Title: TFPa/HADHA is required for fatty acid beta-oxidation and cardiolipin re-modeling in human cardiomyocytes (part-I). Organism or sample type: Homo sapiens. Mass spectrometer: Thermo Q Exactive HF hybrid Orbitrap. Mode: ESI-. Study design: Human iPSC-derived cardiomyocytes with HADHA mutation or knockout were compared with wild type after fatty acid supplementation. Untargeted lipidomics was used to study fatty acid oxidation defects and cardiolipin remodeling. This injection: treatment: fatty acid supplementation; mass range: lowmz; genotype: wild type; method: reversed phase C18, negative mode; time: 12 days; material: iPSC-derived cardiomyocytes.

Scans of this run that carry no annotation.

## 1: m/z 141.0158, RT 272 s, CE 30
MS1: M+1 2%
mass = [75.3542, 96.1372, 113.6619, 141.0196]
h = [455, 418, 393, 1000]

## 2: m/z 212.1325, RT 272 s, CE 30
mass = [92.0493, 134.0269, 136.0427, 141.0002, 146.0965, 148.1122, 156.0115]
h = [258, 51, 235, 338, 459, 1000, 213]

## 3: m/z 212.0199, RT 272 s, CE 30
mass = [92.0493, 136.0426, 141.0004, 146.0966, 148.1121, 156.0113]
h = [275, 208, 330, 470, 1000, 225]

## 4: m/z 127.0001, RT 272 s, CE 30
mass = [118.4355]
h = [1000]

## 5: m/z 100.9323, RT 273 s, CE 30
mass = [77.2493, 80.4267, 100.9323]
h = [20, 20, 1000]

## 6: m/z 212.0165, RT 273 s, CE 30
mass = [92.0494, 136.0426, 141.0005, 146.0966, 148.1122, 156.0115]
h = [292, 216, 316, 451, 1000, 198]

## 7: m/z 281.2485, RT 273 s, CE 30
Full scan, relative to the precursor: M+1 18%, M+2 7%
mass = [139.1807, 281.2486]
h = [8, 1000]

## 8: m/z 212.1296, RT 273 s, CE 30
mass = [92.0493, 136.0427, 141.0004, 146.0966, 148.1122, 156.0115]
h = [304, 221, 287, 462, 1000, 240]

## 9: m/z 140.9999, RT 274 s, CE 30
mass = [83.5668, 126.6751]
h = [960, 1000]

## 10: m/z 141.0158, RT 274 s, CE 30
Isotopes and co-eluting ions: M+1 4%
mass = [89.7300, 96.2073, 141.0194]
h = [284, 289, 1000]

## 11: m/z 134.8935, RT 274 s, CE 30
mass = [99.9247, 104.0016, 120.9386, 134.8936]
h = [12, 9, 11, 1000]

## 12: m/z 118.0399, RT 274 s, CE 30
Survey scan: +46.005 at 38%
mass = [91.0290, 118.0401]
h = [490, 1000]

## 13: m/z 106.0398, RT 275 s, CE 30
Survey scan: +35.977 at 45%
mass = [85.8853, 100.8459, 106.0399]
h = [32, 32, 1000]

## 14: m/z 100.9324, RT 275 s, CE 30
mass = [99.9246, 100.9323]
h = [765, 1000]

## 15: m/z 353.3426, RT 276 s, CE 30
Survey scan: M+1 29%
mass = [304.2575, 353.3428]
h = [5, 1000]

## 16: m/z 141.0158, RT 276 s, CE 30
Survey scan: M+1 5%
mass = [110.0475, 110.0946, 141.0195]
h = [203, 236, 1000]

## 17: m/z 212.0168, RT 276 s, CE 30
mass = [92.0494, 134.0268, 136.0426, 141.0005, 146.0965, 148.1122, 156.0116]
h = [300, 60, 194, 313, 479, 1000, 207]

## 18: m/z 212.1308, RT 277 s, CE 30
mass = [92.0493, 134.0271, 136.0426, 141.0004, 146.0966, 148.1122, 156.0117]
h = [242, 59, 217, 313, 495, 1000, 200]

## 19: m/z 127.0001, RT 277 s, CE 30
mass = [106.9165, 116.0644, 118.1028, 121.1471, 123.0756]
h = [804, 949, 806, 963, 1000]

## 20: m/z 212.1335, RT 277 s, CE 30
mass = [92.0494, 136.0427, 141.0003, 146.0965, 148.1122, 156.0115]
h = [309, 230, 296, 422, 1000, 201]

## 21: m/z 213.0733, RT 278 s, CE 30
mass = [92.0494, 93.0527, 136.0428, 137.0461, 141.0005, 142.0042, 147.0999, 148.1120, 149.1156, 156.0117, 157.0147]
h = [137, 184, 144, 92, 143, 195, 467, 66, 1000, 76, 115]

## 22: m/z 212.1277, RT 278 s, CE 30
mass = [92.0493, 134.0270, 136.0426, 141.0004, 146.0965, 148.1122, 156.0116]
h = [318, 55, 197, 277, 421, 1000, 222]

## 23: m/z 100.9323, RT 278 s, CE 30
mass = [90.5859, 100.9324]
h = [18, 1000]

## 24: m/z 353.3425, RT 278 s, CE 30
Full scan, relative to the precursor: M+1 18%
mass = [79.1029, 134.1252, 217.5181, 353.3429]
h = [6, 5, 15, 1000]

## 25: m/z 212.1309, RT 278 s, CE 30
mass = [92.0493, 136.0427, 141.0005, 146.0966, 148.1122, 156.0115]
h = [284, 235, 272, 457, 1000, 209]

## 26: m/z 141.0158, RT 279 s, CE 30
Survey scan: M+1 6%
mass = [76.0591, 138.1275, 141.0195]
h = [660, 694, 1000]

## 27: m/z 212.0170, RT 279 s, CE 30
mass = [92.0493, 136.0425, 141.0004, 146.0965, 148.1122, 156.0116]
h = [293, 194, 290, 440, 1000, 186]

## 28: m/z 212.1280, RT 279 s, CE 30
mass = [92.0492, 136.0428, 141.0004, 146.0965, 148.1122, 156.0114]
h = [318, 235, 326, 475, 1000, 232]

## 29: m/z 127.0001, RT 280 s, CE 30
mass = [74.9762, 78.9871, 83.0505, 89.0865, 103.8470, 103.8568, 104.8644, 108.1014, 108.1426, 109.8593, 109.8769, 110.0321]
h = [823, 734, 841, 791, 879, 750, 819, 712, 703, 734, 812, 1000]

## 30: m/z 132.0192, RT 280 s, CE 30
mass = [77.0131, 87.4518, 91.0289]
h = [1000, 186, 434]

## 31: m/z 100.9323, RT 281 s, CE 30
mass = [99.9246, 100.9324]
h = [778, 1000]

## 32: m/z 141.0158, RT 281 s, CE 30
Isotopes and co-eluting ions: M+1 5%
mass = [124.0527, 126.9585, 134.1445]
h = [830, 911, 1000]

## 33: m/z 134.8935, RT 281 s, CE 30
mass = [99.9244, 134.8935]
h = [18, 1000]

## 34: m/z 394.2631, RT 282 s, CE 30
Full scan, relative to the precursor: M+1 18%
mass = [82.6069, 83.5833, 157.4861, 182.6181, 214.8135]
h = [993, 926, 1000, 882, 959]

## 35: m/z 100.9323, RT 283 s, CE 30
mass = [99.9246, 100.9324]
h = [695, 1000]

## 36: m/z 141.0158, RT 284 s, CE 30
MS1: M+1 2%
mass = [98.9548, 141.0195]
h = [522, 1000]

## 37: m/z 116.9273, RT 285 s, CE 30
mass = [99.9246, 116.9273]
h = [216, 1000]

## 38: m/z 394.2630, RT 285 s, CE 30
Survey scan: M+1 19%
mass = [74.6025, 142.2437, 220.6518]
h = [557, 540, 1000]

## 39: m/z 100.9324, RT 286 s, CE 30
mass = [99.9246, 100.9324]
h = [684, 1000]

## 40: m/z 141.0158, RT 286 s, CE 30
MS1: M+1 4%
mass = [98.9549, 122.0608, 141.0195]
h = [754, 549, 1000]

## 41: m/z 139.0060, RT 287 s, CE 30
mass = [79.9562, 96.9588, 111.0080, 139.0063]
h = [24, 1000, 25, 332]

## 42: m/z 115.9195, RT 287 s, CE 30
mass = [89.0131, 99.9243, 107.9686, 110.0615, 115.9194]
h = [763, 164, 111, 107, 1000]

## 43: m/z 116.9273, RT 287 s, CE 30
mass = [78.9578, 90.0085, 99.9247, 116.9268]
h = [25, 102, 193, 1000]

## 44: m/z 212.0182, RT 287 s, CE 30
mass = [92.0493, 134.0268, 136.0427, 141.0005, 146.0965, 148.1122, 156.0114]
h = [270, 68, 220, 346, 443, 1000, 217]

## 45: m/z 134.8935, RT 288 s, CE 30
mass = [99.9246, 134.8935]
h = [19, 1000]

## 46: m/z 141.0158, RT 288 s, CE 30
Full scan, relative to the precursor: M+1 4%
mass = [75.8794, 114.0091, 141.0194]
h = [472, 484, 1000]

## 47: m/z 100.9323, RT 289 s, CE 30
mass = [88.6400, 100.9324]
h = [25, 1000]

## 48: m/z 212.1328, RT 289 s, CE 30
mass = [92.0494, 134.0271, 136.0426, 141.0003, 146.0965, 148.1121, 156.0116, 212.1348]
h = [268, 64, 208, 299, 453, 1000, 220, 65]

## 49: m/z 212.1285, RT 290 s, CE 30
mass = [92.0493, 134.0270, 136.0427, 141.0006, 146.0966, 148.1122, 156.0115]
h = [275, 64, 198, 312, 466, 1000, 200]

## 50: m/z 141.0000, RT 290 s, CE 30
mass = [80.7042, 94.7624, 98.7380, 124.3961]
h = [1000, 971, 873, 985]

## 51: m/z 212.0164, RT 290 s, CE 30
mass = [92.0493, 134.0271, 136.0428, 141.0004, 146.0965, 148.1121, 156.0114]
h = [261, 49, 212, 280, 442, 1000, 204]
